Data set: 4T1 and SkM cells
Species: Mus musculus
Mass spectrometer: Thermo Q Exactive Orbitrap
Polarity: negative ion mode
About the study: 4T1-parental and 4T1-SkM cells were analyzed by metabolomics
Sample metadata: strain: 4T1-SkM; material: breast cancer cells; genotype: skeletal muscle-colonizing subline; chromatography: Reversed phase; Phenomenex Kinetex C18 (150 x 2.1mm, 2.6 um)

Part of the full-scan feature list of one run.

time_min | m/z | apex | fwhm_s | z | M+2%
0.91 | 155.920 | 1.5e4 | 10 | - | -
0.91 | 89.924 | 1.5e4 | 25 | - | -
0.91 | 229.019 | 1.5e4 | 4 | - | -
0.91 | 156.990 | 1.4e4 | 14 | - | -
0.91 | 128.070 | 1.4e4 | 62 | - | -
0.91 | 214.048 | 1.3e4 | 2 | - | -
0.91 | 264.903 | 1.3e4 | 11 | - | -
0.91 | 357.933 | 1.2e4 | 6 | - | -
0.91 | 148.938 | 1.2e4 | 10 | - | -
0.91 | 161.936 | 1.2e4 | 9 | - | -
0.91 | 131.083 | 1.2e4 | 2 | - | -
0.91 | 324.021 | 1.2e4 | 2 | - | -
0.91 | 178.942 | 1.1e4 | 6 | - | -
0.91 | 232.975 | 9.2e3 | 4 | - | -
0.91 | 152.925 | 9.1e3 | 16 | - | -
0.91 | 223.020 | 9.0e3 | 8 | - | -
0.91 | 171.001 | 8.7e3 | 5 | - | -
0.91 | 344.979 | 7.8e3 | 8 | - | -
0.91 | 279.917 | 7.5e3 | 8 | - | -
0.92 | 289.945 | 3.8e4 | 7 | - | -
0.92 | 237.088 | 2.2e4 | 3 | - | -
0.92 | 157.871 | 1.5e4 | 13 | - | -
0.92 | 238.969 | 1.1e4 | 6 | - | -
0.92 | 178.947 | 7.9e3 | 2 | - | -
0.93 | 176.969 | 3.3e4 | 13 | - | -
0.93 | 212.910 | 1.7e4 | 21 | - | -
0.93 | 224.953 | 9.4e3 | 17 | - | -
0.93 | 107.925 | 9.2e3 | 49 | - | -
0.93 | 166.011 | 6.3e3 | 4 | - | -
0.93 | 194.967 | 6.2e3 | 10 | - | -
0.94 | 201.124 | 4.1e4 | 3 | - | -
0.94 | 151.951 | 2.3e4 | 29 | - | -
0.94 | 213.908 | 1.6e4 | 34 | - | -
0.94 | 186.929 | 5.9e3 | 7 | - | -
0.95 | 214.905 | 7.9e3 | 28 | - | -
0.95 | 138.914 | 5.8e3 | 11 | - | -
0.96 | 178.972 | 4.0e4 | 30 | - | -
0.96 | 267.880 | 2.8e4 | 23 | - | -
0.96 | 156.899 | 1.3e4 | 24 | - | -
0.96 | 200.890 | 1.3e4 | 32 | - | -
0.96 | 268.878 | 1.1e4 | 23 | - | -
0.96 | 168.990 | 1.1e4 | 22 | - | -
0.96 | 130.877 | 7.9e3 | 4 | - | -
0.97 | 426.022 | 7.1e4 | 22 | 1 | -
0.97 | 338.989 | 2.7e4 | 24 | - | -
0.97 | 318.512 | 1.7e4 | 7 | - | -
0.97 | 313.886 | 1.1e4 | 9 | - | -
0.97 | 448.004 | 8.7e3 | 12 | - | -
0.97 | 321.870 | 7.6e3 | 6 | - | -
0.97 | 270.900 | 7.4e3 | 10 | - | -
0.97 | 154.918 | 7.3e3 | 5 | - | -
0.97 | 360.971 | 6.1e3 | 7 | - | -
0.97 | 247.822 | 5.6e3 | 6 | - | -
0.97 | 217.119 | 8.7e4 | 3 | - | -
0.97 | 259.130 | 3.0e4 | 3 | - | -
0.97 | 106.927 | 1.6e4 | 52 | - | -
0.97 | 115.014 | 1.2e4 | 46 | - | -
0.97 | 166.974 | 9.2e3 | 11 | - | -
0.97 | 106.013 | 5.4e3 | 3 | - | -
0.98 | 382.550 | 6.7e4 | 5 | 2 | -
0.98 | 145.050 | 4.8e4 | 2 | - | -
0.98 | 198.894 | 3.4e4 | 37 | - | -
0.98 | 442.017 | 1.6e4 | 16 | - | -
0.98 | 118.926 | 1.4e4 | 14 | - | -
0.98 | 245.898 | 7.9e3 | 13 | - | -
0.98 | 99.044 | 6.4e3 | 3 | - | -
0.98 | 173.118 | 5.6e3 | 4 | - | -
0.98 | 149.011 | 4.8e3 | 4 | - | -
0.99 | 325.032 | 8.0e4 | 2 | - | -
0.99 | 365.050 | 7.4e4 | 2 | - | -
0.99 | 403.048 | 5.0e4 | 2 | - | -
0.99 | 387.033 | 3.2e4 | 2 | - | -
0.99 | 346.056 | 1.1e4 | 3 | - | -
1.00 | 184.985 | 3.9e4 | 28 | - | -
1.00 | 206.967 | 1.0e4 | 21 | - | -
1.01 | 73.028 | 3.5e4 | 14 | - | -
1.01 | 252.904 | 5.6e3 | 4 | - | -
1.01 | 311.897 | 5.6e3 | 36 | - | -
1.02 | 201.124 | 3.1e4 | 2 | - | -
1.03 | 130.878 | 7.5e3 | 7 | - | -
1.03 | 116.920 | 6.0e3 | 9 | - | -
1.03 | 251.104 | 6.7e4 | 2 | - | -
1.03 | 199.892 | 5.7e4 | 30 | - | -
1.03 | 155.902 | 3.0e4 | 30 | - | -
1.03 | 158.081 | 1.3e4 | 4 | - | -
1.03 | 112.014 | 6.8e3 | 47 | - | -
1.03 | 259.848 | 6.1e3 | 8 | - | -
1.03 | 146.035 | 6.0e3 | 43 | - | -
1.03 | 304.832 | 5.0e3 | 5 | - | -
1.03 | 104.928 | 4.4e3 | 7 | - | -
1.04 | 194.946 | 5.5e4 | 34 | - | -
1.04 | 176.935 | 3.1e4 | 30 | - | -
1.04 | 314.906 | 7.2e3 | 15 | - | -
1.04 | 287.840 | 6.0e3 | 5 | - | -
1.04 | 171.077 | 4.2e3 | 3 | - | -
1.05 | 292.167 | 1.3e4 | 2 | - | -
1.05 | 123.979 | 1.3e4 | 29 | - | -
1.05 | 225.840 | 5.6e3 | 11 | - | -
1.05 | 176.883 | 5.0e3 | 10 | - | -
1.05 | 297.869 | 4.6e3 | 7 | - | -
1.06 | 134.046 | 1.0e5 | 3 | - | -
1.06 | 168.066 | 4.0e4 | 4 | - | -
1.06 | 118.931 | 5.4e3 | 7 | - | -
1.06 | 187.062 | 4.7e3 | 11 | - | -
1.06 | 208.109 | 4.5e3 | 20 | - | -
1.07 | 159.065 | 2.0e4 | 3 | - | -
1.07 | 150.055 | 6.8e3 | 5 | - | -
1.07 | 252.905 | 5.6e3 | 5 | - | -
1.07 | 278.924 | 5.2e3 | 9 | - | -
1.08 | 132.945 | 6.1e4 | 3 | - | -
1.08 | 383.114 | 3.3e4 | 2 | - | -
1.08 | 85.028 | 3.0e4 | 8 | - | -
1.08 | 265.119 | 2.4e4 | 2 | - | -
1.08 | 153.868 | 1.0e4 | 10 | - | -
1.08 | 482.961 | 7.8e3 | 20 | - | -
1.08 | 121.030 | 7.3e3 | 16 | - | -
1.08 | 194.056 | 6.6e3 | 40 | - | -
1.08 | 177.077 | 5.1e3 | 3 | - | -
1.09 | 137.054 | 8.1e3 | 48 | - | -
1.09 | 155.865 | 6.4e3 | 10 | - | -
1.09 | 402.011 | 6.4e3 | 8 | - | -
1.09 | 171.065 | 1.9e4 | 3 | - | -
1.09 | 175.062 | 1.1e4 | 50 | - | -
1.10 | 180.033 | 5.0e3 | 5 | - | -
1.10 | 105.959 | 4.7e3 | 11 | - | -
1.11 | 150.030 | 1.0e4 | 49 | - | -
1.11 | 145.873 | 9.2e3 | 12 | - | -
1.11 | 165.006 | 6.7e3 | 27 | - | -
1.11 | 197.807 | 6.5e3 | 5 | - | -
1.11 | 147.870 | 6.2e3 | 11 | - | -
1.11 | 118.898 | 5.7e3 | 10 | - | -
1.11 | 129.004 | 4.4e3 | 4 | - | -
1.12 | 132.945 | 5.4e4 | 3 | - | -
1.12 | 74.960 | 2.1e4 | 25 | - | -
1.12 | 142.948 | 1.1e4 | 9 | - | -
1.12 | 166.993 | 9.9e3 | 36 | - | -
1.12 | 80.024 | 7.7e3 | 16 | - | -
1.12 | 120.019 | 6.6e3 | 46 | - | -
1.13 | 152.977 | 4.0e4 | 38 | - | -
1.13 | 65.013 | 2.3e4 | 57 | - | -
1.13 | 173.056 | 6.2e3 | 42 | - | -
1.14 | 127.039 | 4.4e4 | 2 | - | -
1.14 | 220.965 | 8.4e3 | 15 | - | -
1.14 | 145.051 | 6.8e3 | 4 | - | -
1.14 | 151.061 | 5.5e3 | 43 | - | -
1.14 | 149.011 | 5.2e3 | 7 | - | -
1.14 | 91.029 | 8.1e4 | 19 | 1 | -
1.14 | 98.035 | 2.2e4 | 50 | - | -
1.14 | 69.016 | 1.1e4 | 55 | - | -
1.14 | 84.021 | 9.1e3 | 47 | - | -
1.15 | 140.045 | 4.7e4 | 49 | - | -
1.15 | 157.061 | 1.6e4 | 55 | - | -
1.15 | 118.950 | 1.1e4 | 19 | - | -
1.15 | 76.957 | 8.2e3 | 19 | - | -
1.15 | 129.869 | 6.8e3 | 12 | - | -
1.15 | 152.938 | 6.5e3 | 24 | - | -
1.15 | 205.072 | 5.1e3 | 6 | - | -
1.16 | 87.044 | 4.6e4 | 50 | - | -
1.16 | 148.051 | 4.2e4 | 50 | - | -
1.16 | 156.894 | 1.3e4 | 31 | - | -
1.16 | 301.907 | 5.6e3 | 23 | - | -
1.16 | 97.028 | 3.6e3 | 6 | - | -
1.17 | 191.019 | 2.7e4 | 36 | - | -
1.18 | 130.094 | 3.9e3 | 5 | - | -
1.19 | 121.039 | 2.7e4 | 50 | - | -
1.19 | 150.888 | 1.3e4 | 16 | - | -
1.19 | 130.058 | 1.2e4 | 13 | - | -
1.19 | 158.892 | 7.8e3 | 35 | - | -
1.19 | 90.008 | 5.8e3 | 24 | - | -
1.19 | 196.921 | 4.6e3 | 9 | - | -
1.20 | 124.014 | 6.3e3 | 34 | - | -
1.20 | 139.014 | 3.7e3 | 10 | - | -
1.20 | 181.072 | 3.6e3 | 4 | - | -
1.21 | 251.104 | 3.9e4 | 2 | - | -
1.21 | 235.109 | 2.8e4 | 3 | - | -
1.21 | 196.894 | 2.7e4 | 38 | - | -
1.21 | 112.998 | 4.3e3 | 6 | - | -
1.21 | 171.040 | 3.8e3 | 6 | - | -
1.23 | 132.945 | 3.1e4 | 4 | - | -
1.23 | 145.061 | 4.4e3 | 7 | - | -
1.23 | 290.943 | 4.1e3 | 8 | - | -
1.24 | 173.081 | 6.0e4 | 2 | - | -
1.24 | 135.894 | 4.7e4 | 36 | - | -
1.24 | 218.949 | 1.3e4 | 29 | - | -
1.24 | 114.038 | 1.1e4 | 54 | - | -
1.24 | 161.893 | 9.3e3 | 30 | - | -
1.24 | 79.029 | 6.3e3 | 42 | - | -
1.24 | 91.920 | 4.4e3 | 3 | - | -
1.25 | 132.899 | 2.2e4 | 33 | - | -
1.25 | 160.892 | 1.7e4 | 29 | - | -
1.25 | 505.988 | 1.7e4 | 29 | - | -
1.25 | 159.893 | 1.5e4 | 33 | - | -
1.25 | 233.919 | 9.5e3 | 34 | - | -
1.25 | 236.887 | 8.9e3 | 32 | - | -
1.25 | 208.921 | 7.1e3 | 13 | - | -
1.25 | 232.921 | 5.9e3 | 27 | - | -
1.25 | 194.967 | 4.7e3 | 6 | - | -
1.25 | 334.869 | 4.4e3 | 4 | - | -
1.26 | 205.072 | 5.4e3 | 30 | - | -
1.26 | 172.105 | 4.6e3 | 6 | - | -
1.26 | 225.062 | 4.0e3 | 7 | - | -
1.26 | 83.000 | 3.8e3 | 7 | - | -
1.26 | 269.212 | 3.6e3 | 4 | - | -
1.26 | 172.097 | 3.1e4 | 2 | - | -
1.26 | 108.923 | 7.8e3 | 52 | - | -
1.26 | 114.055 | 4.6e3 | 32 | - | -
1.27 | 147.044 | 5.8e4 | 2 | - | -
1.27 | 204.064 | 3.0e4 | 2 | - | -
1.27 | 180.066 | 2.7e4 | 2 | - | -
1.27 | 222.030 | 2.7e4 | 2 | - | -
1.27 | 284.031 | 2.2e4 | 2 | - | -
1.27 | 118.926 | 1.9e4 | 16 | - | -
1.27 | 313.000 | 1.7e4 | 2 | - | -
1.27 | 246.075 | 1.5e4 | 2 | - | -
1.27 | 178.061 | 1.1e4 | 49 | - | -
1.27 | 248.054 | 9.8e3 | 2 | - | -
1.27 | 93.027 | 7.1e3 | 46 | - | -
1.27 | 264.952 | 5.4e3 | 22 | - | -
1.27 | 104.928 | 4.5e3 | 12 | - | -
1.27 | 218.959 | 4.2e3 | 12 | - | -
1.28 | 214.939 | 6.8e3 | 27 | - | -
1.29 | 91.029 | 7.1e4 | 5 | - | -
1.29 | 137.046 | 7.9e3 | 45 | - | -
1.29 | 166.011 | 3.8e3 | 7 | - | -
1.29 | 116.024 | 3.5e3 | 23 | - | -
1.30 | 185.081 | 8.6e3 | 8 | - | -
1.30 | 88.039 | 5.6e3 | 45 | - | -
1.30 | 174.863 | 4.6e3 | 4 | - | -
1.30 | 129.018 | 3.4e3 | 5 | - | -
1.31 | 136.961 | 1.0e4 | 32 | - | -
1.31 | 221.963 | 5.0e3 | 29 | - | -
1.31 | 100.963 | 4.0e3 | 4 | - | -
1.31 | 97.028 | 3.7e3 | 4 | - | -
1.32 | 174.946 | 2.8e4 | 38 | - | -
1.32 | 84.019 | 1.3e4 | 43 | - | -
1.32 | 126.018 | 7.0e3 | 18 | - | -
1.32 | 98.965 | 6.6e3 | 35 | - | -
1.32 | 100.022 | 5.7e3 | 36 | - | -
1.32 | 246.937 | 4.3e3 | 13 | - | -
1.32 | 184.072 | 4.2e3 | 4 | - | -
1.32 | 140.886 | 2.8e3 | 4 | - | -
1.32 | 128.979 | 9.6e3 | 37 | - | -
1.32 | 146.960 | 8.5e3 | 23 | - | -
1.32 | 206.897 | 7.7e3 | 37 | - | -
1.32 | 145.051 | 6.1e3 | 7 | - | -
1.32 | 169.122 | 3.5e3 | 6 | - | -
1.33 | 162.892 | 2.0e4 | 33 | - | -
1.33 | 118.926 | 1.9e4 | 4 | - | -
1.33 | 164.894 | 9.9e3 | 31 | - | -
1.33 | 247.935 | 6.0e3 | 32 | - | -
1.33 | 158.056 | 4.6e3 | 7 | - | -
1.33 | 167.056 | 4.5e3 | 7 | - | -
1.33 | 208.983 | 3.0e3 | 4 | - | -
1.34 | 165.931 | 1.3e4 | 38 | - | -
1.34 | 138.018 | 5.3e3 | 18 | - | -
1.34 | 335.868 | 4.7e3 | 7 | - | -
1.34 | 328.876 | 4.4e3 | 9 | - | -
1.34 | 83.032 | 4.4e3 | 6 | - | -
1.34 | 154.050 | 4.3e3 | 9 | - | -
1.34 | 280.898 | 4.0e3 | 6 | - | -
1.34 | 125.891 | 3.4e3 | 3 | - | -
1.35 | 235.109 | 1.7e4 | 3 | - | -
1.35 | 115.001 | 4.8e3 | 14 | - | -
1.35 | 256.927 | 4.4e3 | 10 | - | -
1.35 | 194.967 | 3.9e3 | 13 | - | -
1.35 | 181.071 | 3.4e3 | 6 | - | -
1.37 | 162.967 | 3.3e4 | 34 | - | -
1.37 | 190.954 | 7.0e3 | 30 | - | -
1.37 | 200.954 | 5.4e3 | 19 | - | -
1.37 | 242.911 | 4.9e3 | 24 | - | -
1.37 | 199.097 | 3.9e3 | 3 | - | -
1.37 | 166.011 | 3.8e3 | 4 | - | -
1.37 | 302.963 | 3.6e3 | 7 | - | -
1.37 | 76.003 | 3.5e3 | 3 | - | -
1.38 | 167.045 | 4.2e3 | 8 | - | -
1.38 | 133.941 | 3.1e3 | 3 | - | -
1.38 | 94.003 | 4.8e3 | 19 | - | -
1.38 | 188.980 | 4.5e3 | 26 | - | -
1.38 | 129.018 | 3.5e3 | 5 | - | -
1.39 | 320.173 | 6.9e3 | 4 | - | -
1.39 | 145.061 | 3.5e3 | 6 | - | -
1.40 | 91.029 | 6.5e4 | 5 | - | -
1.40 | 159.065 | 3.9e4 | 2 | - | -
1.40 | 118.926 | 2.0e4 | 6 | - | -
1.40 | 106.013 | 6.9e3 | 38 | - | -
1.40 | 147.040 | 4.5e3 | 23 | - | -
1.41 | 243.909 | 2.6e4 | 43 | - | -
1.41 | 116.053 | 9.6e3 | 52 | - | -
1.41 | 135.019 | 5.1e3 | 40 | - | -
1.41 | 196.921 | 4.0e3 | 4 | - | -
1.41 | 109.003 | 3.7e3 | 5 | - | -
1.41 | 164.933 | 3.2e3 | 4 | - | -
1.42 | 154.974 | 4.2e3 | 12 | - | -
1.42 | 377.005 | 3.5e3 | 6 | - | -
1.42 | 116.948 | 2.9e3 | 5 | - | -
1.43 | 140.071 | 4.7e3 | 10 | - | -
1.43 | 138.018 | 4.3e3 | 7 | - | -
1.43 | 111.044 | 2.9e3 | 5 | - | -
1.44 | 287.088 | 1.1e4 | 2 | - | -
1.44 | 73.015 | 7.2e3 | 45 | - | -
1.44 | 145.051 | 6.7e3 | 9 | - | -
1.44 | 180.930 | 3.7e3 | 7 | - | -
1.45 | 137.023 | 2.3e4 | 3 | - | -
1.46 | 221.093 | 6.9e4 | 3 | - | -
1.46 | 120.923 | 5.4e3 | 36 | - | -
1.46 | 127.995 | 2.6e3 | 4 | - | -
1.47 | 100.963 | 3.6e3 | 3 | - | -
1.47 | 167.070 | 2.9e3 | 3 | - | -
1.48 | 94.003 | 3.5e3 | 7 | - | -
1.49 | 139.014 | 5.0e3 | 17 | - | -
1.49 | 115.000 | 4.6e3 | 13 | - | -
1.49 | 96.027 | 4.5e3 | 30 | - | -
1.49 | 104.928 | 4.1e3 | 9 | - | -
1.49 | 145.024 | 3.9e3 | 18 | - | -
1.49 | 171.040 | 3.9e3 | 13 | - | -
1.49 | 153.066 | 3.6e3 | 7 | - | -
1.49 | 85.998 | 3.5e3 | 4 | - | -
1.49 | 83.032 | 3.4e3 | 5 | - | -
1.50 | 117.029 | 1.8e4 | 45 | - | -
1.50 | 87.027 | 4.5e3 | 26 | - | -
1.50 | 109.003 | 3.6e3 | 6 | - | -
1.50 | 76.003 | 3.1e3 | 8 | - | -
1.50 | 142.982 | 2.8e3 | 3 | - | -
1.51 | 196.921 | 3.8e3 | 3 | - | -
1.51 | 245.898 | 2.8e3 | 3 | - | -
1.52 | 134.046 | 1.0e5 | 4 | 1 | -
1.52 | 326.111 | 4.2e4 | 4 | 1 | -
1.52 | 118.926 | 2.1e4 | 9 | - | -
1.52 | 266.090 | 1.7e4 | 3 | - | -
1.52 | 364.066 | 4.6e3 | 3 | - | -
1.52 | 256.927 | 4.2e3 | 11 | - | -
1.52 | 184.072 | 4.0e3 | 18 | - | -
1.52 | 161.913 | 3.4e3 | 4 | - | -
1.53 | 121.941 | 1.1e4 | 36 | - | -
1.53 | 98.043 | 6.7e3 | 47 | - | -
1.53 | 302.066 | 6.5e3 | 4 | - | -
1.53 | 83.000 | 3.9e3 | 18 | - | -
1.53 | 76.011 | 3.7e3 | 14 | - | -
1.54 | 127.872 | 4.5e3 | 12 | - | -
1.54 | 116.078 | 4.1e3 | 20 | - | -
1.55 | 101.034 | 3.5e4 | 49 | - | -
1.55 | 171.011 | 3.5e4 | 3 | - | -
1.55 | 131.045 | 1.2e4 | 49 | - | -
1.55 | 105.029 | 8.5e3 | 24 | - | -
1.55 | 182.056 | 7.8e3 | 46 | - | -
1.55 | 142.025 | 7.6e3 | 41 | - | -
1.55 | 95.979 | 6.9e3 | 23 | - | -
1.55 | 233.867 | 3.7e3 | 13 | - | -
1.55 | 89.034 | 2.7e3 | 5 | - | -
1.56 | 99.005 | 2.0e4 | 37 | - | -
1.56 | 172.957 | 1.8e4 | 27 | - | -
1.56 | 257.925 | 1.3e4 | 37 | - | -
1.56 | 215.914 | 7.8e3 | 28 | - | -
1.56 | 168.040 | 6.6e3 | 43 | - | -
1.56 | 112.050 | 6.4e3 | 39 | - | -
1.56 | 141.985 | 5.6e3 | 24 | - | -
1.56 | 200.067 | 5.1e3 | 23 | - | -
1.56 | 167.056 | 4.9e3 | 17 | - | -
1.56 | 186.051 | 4.9e3 | 6 | - | -
1.56 | 167.045 | 4.1e3 | 8 | - | -
1.56 | 199.919 | 4.1e3 | 13 | - | -
1.56 | 143.914 | 3.5e3 | 7 | - | -
1.56 | 188.022 | 3.3e3 | 14 | - | -
1.57 | 156.040 | 1.0e4 | 49 | - | -
1.57 | 229.155 | 8.7e3 | 4 | - | -
1.57 | 114.030 | 8.2e3 | 44 | - | -
1.57 | 118.013 | 5.5e3 | 37 | - | -
1.57 | 184.097 | 4.1e3 | 4 | - | -
1.57 | 93.946 | 5.3e3 | 29 | - | -
1.58 | 96.019 | 1.2e4 | 54 | - | -
1.58 | 193.962 | 4.4e3 | 24 | - | -
1.58 | 133.024 | 3.9e3 | 8 | - | -
1.59 | 134.972 | 9.2e3 | 24 | - | -
1.59 | 176.983 | 6.2e3 | 29 | - | -
1.59 | 196.905 | 5.8e3 | 25 | - | -
1.59 | 156.000 | 3.7e3 | 8 | - | -
1.59 | 134.024 | 3.7e3 | 6 | - | -
1.59 | 158.045 | 3.3e3 | 8 | - | -
1.60 | 116.034 | 5.5e4 | 49 | - | -
1.60 | 169.061 | 1.2e4 | 50 | - | -
1.60 | 151.050 | 7.5e3 | 48 | - | -
1.60 | 94.040 | 6.8e3 | 47 | - | -
1.60 | 165.040 | 5.5e3 | 26 | - | -
1.60 | 191.947 | 4.6e3 | 30 | - | -
1.60 | 152.938 | 3.8e3 | 7 | - | -
1.61 | 66.008 | 5.2e3 | 38 | - | -
1.61 | 235.170 | 3.4e3 | 4 | - | -
1.61 | 144.074 | 2.9e3 | 7 | - | -
1.61 | 127.995 | 2.7e3 | 4 | - | -
1.62 | 73.039 | 1.3e4 | 53 | - | -
1.62 | 126.018 | 6.5e3 | 25 | - | -
1.62 | 97.003 | 6.3e3 | 37 | - | -
1.62 | 158.056 | 3.9e3 | 15 | - | -
1.62 | 109.003 | 3.7e3 | 5 | - | -
1.62 | 142.982 | 3.5e3 | 5 | - | -
1.63 | 90.018 | 5.0e4 | 37 | - | -
1.63 | 84.027 | 3.8e4 | 50 | - | -
1.63 | 87.019 | 3.5e4 | 58 | - | -
1.63 | 128.045 | 1.3e4 | 45 | - | -
1.63 | 92.928 | 1.1e4 | 18 | - | -
